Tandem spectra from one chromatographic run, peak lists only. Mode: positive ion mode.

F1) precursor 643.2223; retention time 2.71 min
strong (>30%): 149.0590 365.1364
medium (5-30%): 334.1015 366.1394

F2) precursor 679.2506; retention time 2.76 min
strong (>30%): 337.1062 365.1365
medium (5-30%): 338.1082 366.1389

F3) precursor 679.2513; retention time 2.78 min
strong (>30%): 337.1043 365.1364
medium (5-30%): 338.1080 366.1395

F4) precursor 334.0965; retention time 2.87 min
strong (>30%): 149.0602
medium (5-30%): 105.0342 150.0636
weak (<5%): 197.0134

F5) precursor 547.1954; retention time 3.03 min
strong (>30%): 337.1050
medium (5-30%): 233.0791 338.1093

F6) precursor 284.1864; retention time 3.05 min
strong (>30%): 145.0506 202.1079
medium (5-30%): 81.0681 99.0434 101.0208 105.0327 123.1174 124.1181 143.0981 149.0129 197.0107 203.1109 215.0225 228.1309 243.1433
weak (<5%): 284.1854

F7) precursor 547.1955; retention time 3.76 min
strong (>30%): 337.1046
medium (5-30%): 233.0793 338.1095

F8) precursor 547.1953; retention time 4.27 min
strong (>30%): 337.1053
medium (5-30%): 233.0799 338.1102

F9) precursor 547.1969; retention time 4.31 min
strong (>30%): 337.1053
medium (5-30%): 233.0785 338.1088

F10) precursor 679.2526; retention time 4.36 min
strong (>30%): 337.1055 365.1368
medium (5-30%): 338.1085 366.1389

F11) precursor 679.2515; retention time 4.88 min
strong (>30%): 337.1049 365.1363
medium (5-30%): 338.1093 366.1400

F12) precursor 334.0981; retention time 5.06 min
strong (>30%): 149.0594
medium (5-30%): 105.0334 150.0622 197.0092
weak (<5%): 215.0247

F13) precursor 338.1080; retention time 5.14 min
strong (>30%): 215.0226 338.1083
medium (5-30%): 105.0334 197.0114

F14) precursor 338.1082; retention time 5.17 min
strong (>30%): 215.0226 338.1100
medium (5-30%): 105.0323 191.0271 197.0130 285.0695

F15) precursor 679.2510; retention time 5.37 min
strong (>30%): 337.1044 365.1367
medium (5-30%): 338.1084 366.1407

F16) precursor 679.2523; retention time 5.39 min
strong (>30%): 337.1056 365.1361
medium (5-30%): 338.1111 366.1408

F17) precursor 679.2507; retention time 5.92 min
strong (>30%): 337.1047 365.1368
medium (5-30%): 338.1088 366.1393

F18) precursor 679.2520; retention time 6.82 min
strong (>30%): 337.1052 365.1363
medium (5-30%): 338.1082 366.1392

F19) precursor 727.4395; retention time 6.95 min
strong (>30%): 727.4387
medium (5-30%): 85.1013 133.0872 177.1113 188.1040 247.2103 291.2354 337.1028 407.0509 435.0906 495.2549 724.4251 724.9204
weak (<5%): 89.0604 131.0710 144.0761 407.1974 434.0732

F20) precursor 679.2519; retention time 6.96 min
strong (>30%): 337.1042 365.1364
medium (5-30%): 338.1075 366.1389

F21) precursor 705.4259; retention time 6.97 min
strong (>30%): 365.1382 407.0593 705.4229
medium (5-30%): 89.0582 121.0625 133.0869 144.0773 247.2067 366.1400 389.0448 408.0590 409.0527 495.2598 702.4048 702.9066
weak (<5%): 80.0555 177.1122 338.1129 407.2084 410.0591

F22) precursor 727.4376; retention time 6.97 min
strong (>30%): 727.4409
medium (5-30%): 89.0627 133.0871 166.0887 177.1110 247.2045 407.0612 434.0759 451.2280 724.4267
weak (<5%): 218.1225 435.0934

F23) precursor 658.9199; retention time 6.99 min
strong (>30%): 89.0608 133.0858 144.0791 165.0898 177.1136 188.1023 291.2321 337.1064 407.1983 451.2358

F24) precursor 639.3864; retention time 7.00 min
strong (>30%): 639.3860
medium (5-30%): 89.0595 133.0880 247.2077 407.0548 636.3825 636.8785
weak (<5%): 149.0605 291.2343 338.1104 365.1383

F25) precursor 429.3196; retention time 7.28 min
strong (>30%): 429.3194
medium (5-30%): 105.0339 149.0617 197.0113 215.0232 407.0567
weak (<5%): 261.1293 267.0562 285.0614 399.1170

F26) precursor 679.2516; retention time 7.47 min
strong (>30%): 337.1047 365.1357
medium (5-30%): 338.1096 366.1400

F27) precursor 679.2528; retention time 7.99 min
strong (>30%): 337.1057 365.1365
medium (5-30%): 338.1077 366.1401

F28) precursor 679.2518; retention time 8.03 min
strong (>30%): 337.1049 365.1365
medium (5-30%): 338.1081 366.1401

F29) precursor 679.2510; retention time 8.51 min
strong (>30%): 337.1048 365.1364
medium (5-30%): 338.1079 366.1401

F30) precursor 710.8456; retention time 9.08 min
strong (>30%): 365.1366 366.1404
medium (5-30%): 95.0872 99.0789 108.0871 115.0750 117.0909 120.9672 121.1017 137.1051 164.0094 166.1264 175.1328 184.0746 186.1277 233.1822 244.1665 263.2469 280.2650 281.2639 337.1060 338.1024 367.1361 447.2940 505.3299 518.4758 549.4865 550.4802 571.4673 572.4742 575.5056 669.4512 679.4526 692.6518 693.6663
weak (<5%): 101.0964

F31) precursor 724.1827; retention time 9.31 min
strong (>30%): 117.0910 157.1214 184.0729 186.1240 337.1035 361.2729 389.2482 409.2701 438.2888 447.2928 467.3064 496.3274 525.3447 525.8594 554.3773 679.4608 722.5510
medium (5-30%): 99.0782 157.1037 175.1307 233.1747 313.1989 342.2177 364.2632 409.7678 439.3002 467.8155 496.8407 505.3335 542.4842 543.5015 554.8771 563.3747 621.4210 622.4193 666.4915

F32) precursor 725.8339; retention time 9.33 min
strong (>30%): 184.0734 725.8339
medium (5-30%): 175.1336 186.1245 215.1488 361.2758 389.2514 409.2693 438.2871 447.2921 467.3113 467.8094 496.3322 505.3384 525.3527 525.8584 542.4845 563.3768 621.4177 666.4875 679.4586
weak (<5%): 117.0916 157.1048 185.0828 233.1697 331.2082 337.1001 351.2244 380.2452 409.7717 429.2832 554.8745 564.3802 583.3904 622.4283 722.5433

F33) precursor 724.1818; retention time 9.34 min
strong (>30%): 117.0913 157.1190 175.1342 184.0741 186.1264 361.2764 380.2454 409.2674 409.7679 438.2907 447.2917 467.3143 496.3251 496.8339 505.3382 525.3444 542.4910 554.3787 563.3740 621.4180 679.4706 680.4639 722.5536
medium (5-30%): 87.0449 115.0759 146.9825 174.0727 233.1758 337.1073 364.2613 389.2505 429.2939 467.8053 666.4919 667.4835 679.4360

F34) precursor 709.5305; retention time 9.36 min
strong (>30%): 365.1358
medium (5-30%): 87.0452 108.0852 117.0903 137.1069 166.1289 175.1318 184.0742 233.1756 337.1029 366.1411 621.4210 694.6367
weak (<5%): 99.0833 115.0751 157.1225 280.2625

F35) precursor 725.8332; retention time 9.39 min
strong (>30%): 725.8343
medium (5-30%): 117.0902 157.1198 184.0739 233.1732 361.2733 380.2436 409.2658 438.2875 447.2924 467.3147 467.8126 496.3352 496.8290 505.3376 525.3481 621.4213 679.4537
weak (<5%): 157.1032 186.1259 313.1975 337.1047 351.2245 380.7444 389.2503 390.2594 409.7695 438.7932 468.3137 495.3210 542.4976 554.3837 563.3696 666.4860 680.4747 722.5507

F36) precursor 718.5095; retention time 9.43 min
strong (>30%): 575.5044 576.5086
medium (5-30%): 117.0907 157.1033 175.1328 184.0741 186.1255 233.1738 331.2122 351.2281 380.2451 389.2533 409.2692 438.2923 438.7896 447.2927 448.2979 467.3093 496.3317 496.8287 505.3396 525.3456 525.8539 538.5226 554.3680 563.3819 576.4457 577.5076 583.4048 621.4146 679.4525
weak (<5%): 87.0437 390.2544 409.7659 467.8141 495.3159

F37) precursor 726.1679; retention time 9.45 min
strong (>30%): 726.1689
medium (5-30%): 117.0916 157.1041 175.1334 184.0728 186.1210 351.2256 361.2716 371.2411 380.2465 389.2458 409.2678 409.7673 438.2879 438.7909 447.2940 467.3072 496.3308 505.3313 525.3536 525.8572 554.3682 563.3804 621.4186 679.4531
weak (<5%): 87.0461 204.0847 215.1455 313.2003 337.1075 362.2757 496.8375 506.3381 564.3819 641.4307 692.6529

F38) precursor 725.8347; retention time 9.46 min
strong (>30%): 725.8350
medium (5-30%): 117.0911 184.0723 361.2773 380.2449 389.2472 409.2683 409.7719 438.2877 438.7860 447.2923 467.3135 496.3331 505.3329 525.3517 563.3832 583.3920 621.4186 679.4628
weak (<5%): 81.0314 99.0798 157.1057 175.1339 186.1259 279.2695 342.2191 351.2233 362.2755 364.2602 371.2402 380.7505 448.2931 525.8589 554.3752 564.3744 666.4733

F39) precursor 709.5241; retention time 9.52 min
strong (>30%): 184.0744 365.1369
medium (5-30%): 99.0809 108.0854 115.0751 117.0915 137.1056 157.1232 166.1283 175.1323 185.0767 233.1741 262.2539 280.2660 298.2745 366.1404 389.2480 447.2908 505.3391 563.3806 676.6219 694.6320 695.6393
weak (<5%): 157.1017 250.2537 263.2386 291.2207 337.1083 621.4124 679.4474

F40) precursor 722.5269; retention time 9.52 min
strong (>30%): 99.0816 117.0919 157.1247 175.1319 184.0725 233.1745 351.7279 361.2761 380.2476 389.2473 409.2696 409.7681 438.2884 438.7896 439.2917 447.2920 448.3000 467.3120 467.8088 496.3324 496.8330 505.3338 525.8534 563.3826 621.4207 679.4678
medium (5-30%): 313.1977 380.7491 445.2752 468.3069 506.3354 525.3467 554.3857 583.4037 583.8913 622.4266

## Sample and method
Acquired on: maXis
Method: C18 RP-UPLC maXis Impact positive mode
Run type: blank
Accession: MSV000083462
